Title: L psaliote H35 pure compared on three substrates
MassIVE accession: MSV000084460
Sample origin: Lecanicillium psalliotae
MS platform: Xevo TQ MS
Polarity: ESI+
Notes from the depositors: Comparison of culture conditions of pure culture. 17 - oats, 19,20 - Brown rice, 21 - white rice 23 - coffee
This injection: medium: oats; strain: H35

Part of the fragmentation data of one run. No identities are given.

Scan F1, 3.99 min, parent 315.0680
- high, >25%: 229.163,258.076,272.163,275.105,286.066,296.109,299.091,301.076,315.072
- mid, 5-25%: 227.115,241.099,255.069,255.108,259.058,271.112,274.113,287.022,287.134,297.053,300.094,300.155,301.049

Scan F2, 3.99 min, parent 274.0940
- high, >25%: 227.070,233.037,259.135
- mid, 5-25%: 157.101,177.102,178.079,189.064,200.109,201.042,214.118,229.086,230.078,231.031,233.053,234.063,236.059,246.115,250.070,250.220,255.061,257.085,274.096

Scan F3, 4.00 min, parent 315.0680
- high, >25%: 181.067,217.044,227.118,229.097,233.949,239.146,241.045,256.071,257.051,258.077,269.128,271.097,273.139,282.100,283.090,296.112,296.149,297.106,299.089,299.197,300.071,301.077

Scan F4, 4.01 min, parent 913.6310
- high, >25%: 183.149,294.182,302.149,312.191,425.274,480.263,498.271,583.362,584.365,593.345,611.355,612.360
- mid, 5-25%: 70.065,211.143,303.152,407.265,470.282,488.230,499.275,549.356,565.347,594.350

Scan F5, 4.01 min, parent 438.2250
- high, >25%: 120.080,194.116,291.170
- mid, 5-25%: 70.065,195.118,217.129,292.165,292.179,323.097,327.085,359.042,366.169,392.257,395.291,421.276,422.261,423.156,423.279
- low, <5%: 267.067,308.091,313.080,394.162

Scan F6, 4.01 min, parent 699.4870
- high, >25%: 86.096,159.093,211.143,229.154,442.282,470.279
- mid, 5-25%: 70.067,183.150,187.086,199.178,216.110,227.178,230.158,262.097,285.202,342.243,376.222,443.275,443.295,471.283,471.305,644.150

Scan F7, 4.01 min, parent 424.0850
- high, >25%: 302.064,330.061,396.108,406.102
- mid, 5-25%: 207.027,218.042,235.055,246.076,247.148,257.067,284.054,284.081,332.187,341.085,351.079,367.068,378.193,380.120,385.191,397.118,398.127,406.189

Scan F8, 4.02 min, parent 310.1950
- high, >25%: 138.088,181.045,249.134,254.084,264.069,268.097,276.160,278.211,283.094
- mid, 5-25%: 161.065,184.133,217.154,240.068,268.054,277.080,277.158,281.091,281.153,292.023,293.192,295.060,295.099

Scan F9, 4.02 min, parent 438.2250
- high, >25%: 120.081,194.116,217.135,291.157,291.175,321.219,325.132,396.153,421.268
- mid, 5-25%: 70.067,195.114,263.123,315.096,348.077,368.096,394.162,406.270,410.085,419.199,421.202,423.127,423.287

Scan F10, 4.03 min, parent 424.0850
- high, >25%: 137.076,201.052,207.028,253.059,267.095,302.067,324.123,329.066,330.059,341.117,349.064,351.105,377.221,382.127,393.145,395.147,396.101,405.224,406.178,407.216,408.171,410.123

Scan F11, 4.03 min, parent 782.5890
- high, >25%: 70.062,140.068,184.076,197.127,199.184,216.094,245.131,248.090,302.152,306.052,376.225,377.229,443.262,488.220,526.093,574.293
- mid, 5-25%: 213.161,235.157,284.138,568.403,607.123,668.193

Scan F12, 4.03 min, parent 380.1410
- high, >25%: 277.099,309.075,312.094,319.101,320.181,337.077,345.218,348.140,351.089,361.102,361.178,362.177,362.229,363.106,363.175,363.201,363.231,365.161
- mid, 5-25%: 224.108,273.202,298.067,352.085

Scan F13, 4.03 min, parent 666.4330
- high, >25%: 86.097,185.167,194.119,199.179,213.159,227.173,248.092,291.169,326.244
- mid, 5-25%: 120.079,153.070,292.178,331.079,411.335,421.110,445.218,447.108,492.113,571.203,648.277,649.245,650.178

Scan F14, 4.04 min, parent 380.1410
- high, >25%: 194.081,235.060,348.140,351.087,361.179,362.178
- mid, 5-25%: 192.067,224.104,224.118,251.071,295.111,309.073,323.093,334.080,334.117,337.062,338.206,342.044,352.090,363.098,364.147,365.066

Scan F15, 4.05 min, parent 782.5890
- high, >25%: 140.070,184.072,302.152
- mid, 5-25%: 70.063,204.117,217.129,245.133,343.243,390.244,397.103,483.224,543.209,608.117,611.243,626.158,692.206,698.208,702.350,706.254,719.380,740.352,764.237

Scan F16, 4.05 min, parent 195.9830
- high, >25%: 181.019
- mid, 5-25%: 152.016,182.021
- low, <5%: 180.012,183.016

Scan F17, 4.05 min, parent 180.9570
- high, >25%: 152.017
- mid, 5-25%: 153.020
- low, <5%: 125.005,135.013,136.021,154.012

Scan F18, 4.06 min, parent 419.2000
- high, >25%: 208.133,242.117,373.210,383.196,401.208
- mid, 5-25%: 95.050,120.082,180.139,190.123,209.136,210.146,214.122,224.107,226.143,234.125,309.192,327.201,337.190,355.203,374.214,384.200,402.216

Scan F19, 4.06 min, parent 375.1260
- high, >25%: 255.111,273.123,283.107,301.118,315.168,340.122,347.157,361.174
- mid, 5-25%: 178.086,205.098,243.087,261.197,274.129,294.243,315.138,317.176,318.055,318.079,346.128,358.079,358.127,358.260

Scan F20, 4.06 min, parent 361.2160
- high, >25%: 287.210,336.053,361.213
- mid, 5-25%: 218.061,218.125,224.038,225.088,246.176,247.180,250.106,258.166,279.124,280.069,288.215,290.161,304.113,320.112,322.026,329.084,337.056,343.193,344.138

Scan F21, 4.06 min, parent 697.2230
- high, >25%: 111.085,120.085,159.092,160.137,165.102,177.098,237.041,294.064,304.112,323.019,324.012,374.132,389.223,417.060,477.078,479.080,495.090,580.129,581.117,587.196,683.207,697.229

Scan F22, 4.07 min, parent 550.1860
- high, >25%: 86.095,116.081,233.029,248.096,288.125,297.109,311.087,334.179,351.085,356.076,357.181,364.084,367.081,369.085,372.070,374.083,408.323,410.112,437.089,437.228,533.295,534.288

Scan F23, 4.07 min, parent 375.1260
- high, >25%: 294.245,312.252,318.061,358.252,361.176
- mid, 5-25%: 273.124,290.066,315.170,319.062,330.265,333.019,334.026,340.117,340.244,341.117,346.126,347.157,357.227,358.075,358.127,359.124,359.261

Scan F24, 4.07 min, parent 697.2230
- high, >25%: 580.129
- mid, 5-25%: 86.099,129.098,131.020,169.131,183.150,192.056,201.061,229.120,314.221,339.084,346.107,526.104,527.102,567.376,581.134,629.164,632.371,634.181,658.136,660.842,678.198

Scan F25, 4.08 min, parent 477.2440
- high, >25%: 86.095,120.080,205.051,206.054,215.082,225.057,233.174,309.080,312.095,318.060,330.182,358.138,367.073,367.197,374.125,399.097,417.240,419.110,441.242,460.148,461.102,461.121

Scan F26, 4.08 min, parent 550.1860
- high, >25%: 86.098,144.079,150.051,279.136,306.129,307.132,351.080,352.086,356.070,357.087,360.082,367.082,372.064,373.073,374.077,379.084,392.220,408.324,446.102,449.080,452.262,534.205

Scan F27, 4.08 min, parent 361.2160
- high, >25%: 236.155,245.165,287.217,288.207,345.210,346.098,361.211
- mid, 5-25%: 185.138,246.169,247.176,252.995,262.080,275.138,288.223,289.152,315.132,318.142,319.155,321.054,336.179,342.063,345.144

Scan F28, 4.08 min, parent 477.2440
- high, >25%: 86.096,120.080,131.055,159.111,194.118,202.106,205.047,262.131,293.152,307.061,332.198,339.084,414.133,416.068,417.246,427.247,428.147,440.180,460.157,460.244,461.090,461.277

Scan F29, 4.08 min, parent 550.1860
- high, >25%: 86.097,120.086,307.131,309.071,311.092,312.090,323.088,351.083,352.087,367.080,379.080,392.213,437.082,478.299
- mid, 5-25%: 215.138,301.116,337.077,344.075,390.087,390.243,409.096,538.115

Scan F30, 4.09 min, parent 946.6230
- high, >25%: 183.149,294.181,302.149,441.249,459.260,488.227,583.335,617.344,618.348,627.327,645.338
- mid, 5-25%: 70.065,211.145,288.133,303.153,312.192,480.259,498.268,599.332,601.314,628.337,646.339

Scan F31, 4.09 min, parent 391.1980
- high, >25%: 373.212
- mid, 5-25%: 261.161,314.068,317.185,341.182,342.199,345.136,347.084,348.214,350.062,350.089,355.201,367.081,372.100,374.213,374.266,375.180,375.199
- low, <5%: 238.046,289.192,351.085,376.089

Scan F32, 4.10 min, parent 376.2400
- high, >25%: 250.108,260.187,261.196,274.064,294.240,312.252,330.260,333.161,336.065,357.243,358.256,360.240,376.240
- mid, 5-25%: 212.075,238.088,290.061,318.054,334.074,335.178,337.074,340.244,357.216

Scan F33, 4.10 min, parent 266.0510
- high, >25%: 249.076
- mid, 5-25%: 97.066,109.064,112.040,124.039,138.018,140.034,179.070,196.023,197.080,207.029,220.096,231.066,248.090,250.078
- low, <5%: 133.064,137.059,161.060,189.055,192.101,203.072,250.220

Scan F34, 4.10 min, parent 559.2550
- high, >25%: 140.071,186.111,187.109,201.102,216.107,217.106,233.131,271.110,289.120,289.134,350.073,396.095,426.250,508.208,509.215,514.206,515.203,526.221,527.225,543.252,544.250
- mid, 5-25%: 319.136

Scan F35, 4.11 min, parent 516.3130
- high, >25%: 70.064,86.095,120.087,135.045,159.090,177.061,186.106,187.148,216.101,224.102,229.156,288.124,297.133,297.144,346.112,486.139,497.209,498.265,498.317,499.268,500.302,516.313

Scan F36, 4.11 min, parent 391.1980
- high, >25%: 250.105,349.151,350.084,373.212,375.194
- mid, 5-25%: 116.070,218.175,259.145,273.134,304.062,346.173,350.060,350.154,351.078,358.074,359.189,360.192,374.216,375.226,375.263

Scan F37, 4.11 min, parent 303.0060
- high, >25%: 135.044,165.022,188.069,192.069,194.053,211.114,222.041,243.149,246.104,247.146,248.105,249.034,256.045,261.025,262.066,264.089,265.067,270.112,287.084,288.066,288.113

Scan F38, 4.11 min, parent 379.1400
- high, >25%: 216.100,222.114,250.110,293.144,296.057,303.050,318.058,320.165,323.072,333.165,335.162,336.054,336.070,336.086,337.079,351.084,352.089,354.074,363.079,363.138,364.166,365.059

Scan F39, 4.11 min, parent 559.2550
- high, >25%: 135.043,186.103,201.102,216.104,227.128,247.104,271.109,272.111,334.160,374.165,383.168,395.117,395.181,396.086,426.245,428.269,429.276,500.194,508.199,526.221,527.220,541.198

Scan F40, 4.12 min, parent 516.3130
- high, >25%: 86.099,135.042,145.028,185.098,191.029,208.064,242.115,291.175,292.123,347.111,400.097,420.067,456.140,471.183,497.245,498.191,498.259,499.100,500.198,500.252,500.323,502.207

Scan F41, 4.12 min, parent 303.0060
- high, >25%: 114.048,135.047,137.021,161.045,202.121,215.032,217.121,222.044,224.165,242.177,243.060,244.067,246.125,260.127,262.136,263.082,274.126,277.087,285.188,287.053,287.069

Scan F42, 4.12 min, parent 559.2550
- high, >25%: 201.098,216.101,233.128,247.106,271.109,305.091,332.095,335.130,395.115,487.195,500.187,508.208,526.221,527.222,540.216,540.341,541.190,542.199,542.249,542.290,544.285,559.252

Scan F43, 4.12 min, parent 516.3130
- high, >25%: 86.096,102.086,164.107,216.104,261.194,349.024,352.087,379.088,407.035,420.069,429.155,484.195,498.164,499.251,516.318
- mid, 5-25%: 180.142,288.119,308.099,351.087,469.140,498.109,500.129

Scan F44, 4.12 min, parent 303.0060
- high, >25%: 140.048,160.087,217.089,221.066,222.038,222.072,232.087,242.174,256.062,260.191,262.029,263.055,263.142,274.074,275.055,285.060,285.078,286.109,287.057,287.140,288.081,289.054

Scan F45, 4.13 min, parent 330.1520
- high, >25%: 147.116,216.102,224.166,242.179,266.177,270.168,288.180
- mid, 5-25%: 144.079,182.153,225.167,234.076,246.172,265.119,288.084,289.185,312.175,312.197,313.105,314.096,315.079,315.095,330.149

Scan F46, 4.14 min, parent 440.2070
- high, >25%: 321.215,351.174,352.178,353.191
- mid, 5-25%: 203.072,205.050,221.083,322.222,328.088,329.096,353.175,354.192,394.215,421.275,423.179
- low, <5%: 86.096,327.125,358.421,383.112,396.140,422.276,424.162

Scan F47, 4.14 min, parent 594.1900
- high, >25%: 154.088,270.116,308.098,315.077,336.135,481.076,482.075,550.173,580.120
- mid, 5-25%: 299.108,311.094,354.140,397.086,407.035,408.119,462.142,492.210,503.154,504.149,551.200,576.143,578.122

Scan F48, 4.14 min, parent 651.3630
- high, >25%: 120.079,173.059,178.050,187.081,188.072,199.179,246.111,272.178,274.070,291.087,300.168,329.097,330.092,347.113,352.165,438.144,463.147,614.207,635.148,635.196,636.164,651.363

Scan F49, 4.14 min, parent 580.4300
- high, >25%: 70.066,86.096,120.077,152.058,159.091,308.195,325.214,374.126,421.277,448.291,449.291,467.325,468.331,504.144,551.172,562.208
- mid, 5-25%: 153.053,325.069,364.163,369.238,380.181,419.161

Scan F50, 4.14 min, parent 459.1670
- high, >25%: 216.101,250.106,326.101,416.170,442.145,459.174
- mid, 5-25%: 174.091,205.046,217.105,233.128,247.997,248.088,289.067,332.113,346.091,415.180,417.177,418.191,426.102,441.156,443.151,444.281

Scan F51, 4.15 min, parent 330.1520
- high, >25%: 144.080,187.077,189.091,216.107,224.165,238.140,250.017,266.166,266.181,271.109,286.104,288.076,289.093,290.060,290.097,311.204,313.152,314.071,314.102,314.230,315.112,315.169

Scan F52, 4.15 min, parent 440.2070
- high, >25%: 127.047,203.072,205.049,217.085,225.023,227.095,263.095,270.072,282.066,283.168,321.216,326.100,327.087,328.090,339.169,350.161,351.177,353.184,421.234,421.272,423.150,424.147

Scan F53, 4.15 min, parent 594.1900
- high, >25%: 171.114,180.062,193.049,218.074,220.127,241.053,253.195,365.072,379.148,400.076,407.080,423.069,470.132,474.105,480.086,481.083,533.212,539.194,575.208,576.157,576.338,577.308

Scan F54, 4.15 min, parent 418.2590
- high, >25%: 86.097,120.080,183.128,192.066,194.120,243.088,250.115,262.113,262.148,294.243,312.252,328.045,336.250,354.265,355.258,358.261,372.274,400.268,401.160,402.145,402.161,403.157

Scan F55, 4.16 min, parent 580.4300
- high, >25%: 86.096,120.080,136.061,136.080,154.084,159.090,178.084,187.084,194.115,248.090,257.186,308.184,335.089,363.169,372.068,392.064,448.135,448.299,467.327,564.331,565.138,565.177

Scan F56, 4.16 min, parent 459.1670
- high, >25%: 250.108,326.104,459.171
- mid, 5-25%: 205.047,214.091,216.101,298.102,325.124,346.082,346.101,354.093,359.076,385.135,413.172,414.129,416.170,417.179,420.163,441.123,441.307,442.142,443.272

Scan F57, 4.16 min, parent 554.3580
- high, >25%: 86.096,116.063,132.105,146.059,158.083,216.104,227.171,233.131,285.132,313.051,313.184,325.106,330.175,330.189,343.237,379.082,384.092,408.103,413.101,510.175,536.323,537.276

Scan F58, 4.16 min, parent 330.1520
- high, >25%: 178.121,196.133,220.132,238.142,266.176,284.149
- mid, 5-25%: 151.115,161.096,179.106,216.101,224.165,239.144,246.073,250.004,256.156,267.186,287.204,288.080,290.062,294.240,312.172,313.156

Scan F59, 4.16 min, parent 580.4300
- high, >25%: 86.096,120.076,130.061,135.042,136.073,159.091,208.135,257.188,295.187,319.160,339.088,346.119,353.095,357.182,380.165,390.221,397.104,407.156,437.075,468.199,512.233,562.276

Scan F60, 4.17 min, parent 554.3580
- high, >25%: 140.071,158.082,185.071,185.169,221.134,253.124,290.077,290.108,308.092,325.106,343.243,351.087,353.101,356.118,374.109,384.103,392.116,408.094,408.116,538.217,539.184,554.353

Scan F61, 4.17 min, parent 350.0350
- high, >25%: 304.063,306.077
- mid, 5-25%: 305.068,307.075
- low, <5%: 81.071,109.066,125.999,168.011,193.990,196.007,227.072,239.996,275.107,289.162,293.080,308.061,309.080,310.082,321.095,323.087,334.123,335.094

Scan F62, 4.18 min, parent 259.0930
- high, >25%: 200.131,226.110,244.120
- mid, 5-25%: 199.120,201.135,213.139,214.145,215.154,227.114,245.121
- low, <5%: 158.097,172.097,185.107,186.114,187.124,188.131,216.157,231.150,241.046,241.133,243.117,259.093

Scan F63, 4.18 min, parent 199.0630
- high, >25%: 171.090,184.099,185.105,197.106
- mid, 5-25%: 172.099,181.066
